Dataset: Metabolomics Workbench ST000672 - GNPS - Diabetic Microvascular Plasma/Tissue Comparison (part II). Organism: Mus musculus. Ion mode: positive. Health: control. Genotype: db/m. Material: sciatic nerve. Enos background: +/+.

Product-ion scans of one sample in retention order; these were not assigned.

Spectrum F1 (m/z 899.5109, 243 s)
vs (>70%): [891.3784]
m (10-30%): [892.3902]
w (<10%): [890.3639 890.3976]

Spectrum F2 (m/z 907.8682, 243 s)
vs (>70%): [890.3873]

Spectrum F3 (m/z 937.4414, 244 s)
vs (>70%): [885.3711]
m (10-30%): [886.3753 902.3966]
w (<10%): [937.4304 767.2885 903.4139]

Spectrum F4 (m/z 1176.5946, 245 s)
vs (>70%): [885.3700]
s (30-70%): [902.3958]
m (10-30%): [1176.5994]

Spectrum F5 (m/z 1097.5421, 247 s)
vs (>70%): [885.3685]
m (10-30%): [902.3951 886.3733]

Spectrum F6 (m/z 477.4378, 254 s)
vs (>70%): [477.4391]
m (10-30%): [404.3520]
w (<10%): [123.1152 378.2370 376.3563 59.0650 84.0842 417.2980 399.3568 338.3167]

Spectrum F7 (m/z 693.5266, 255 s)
vs (>70%): [693.5287]
s (30-70%): [578.5233]
m (10-30%): [633.3541 577.3242]
w (<10%): [606.4411 173.1569 685.0450 233.1792 574.2700 285.2405]

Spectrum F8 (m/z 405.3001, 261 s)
vs (>70%): [149.0237]
m (10-30%): [71.0891 241.0190]
w (<10%): [113.1397 59.0656 167.0359 261.1516 370.3565 57.0710 293.1732]

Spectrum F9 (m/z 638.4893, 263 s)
vs (>70%): [580.4341]
m (10-30%): [638.4890 597.4133]
w (<10%): [184.0740]

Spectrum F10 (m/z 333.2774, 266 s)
vs (>70%): [333.2737]
w (<10%): [315.2018 287.2420 282.0675 255.9647 212.9242 119.0860 93.0714 272.9381 245.2360]

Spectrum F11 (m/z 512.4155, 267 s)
vs (>70%): [512.4180]
s (30-70%): [327.2020]
w (<10%): [133.0873 495.3954 89.0617 177.1126 495.3794 221.1350 510.7777 452.2769]

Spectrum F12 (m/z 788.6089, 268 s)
vs (>70%): [788.6122]
m (10-30%): [603.5373 184.0733]
w (<10%): [337.2747 397.2887 398.2964 352.2875 513.3315 313.2370 641.4084]
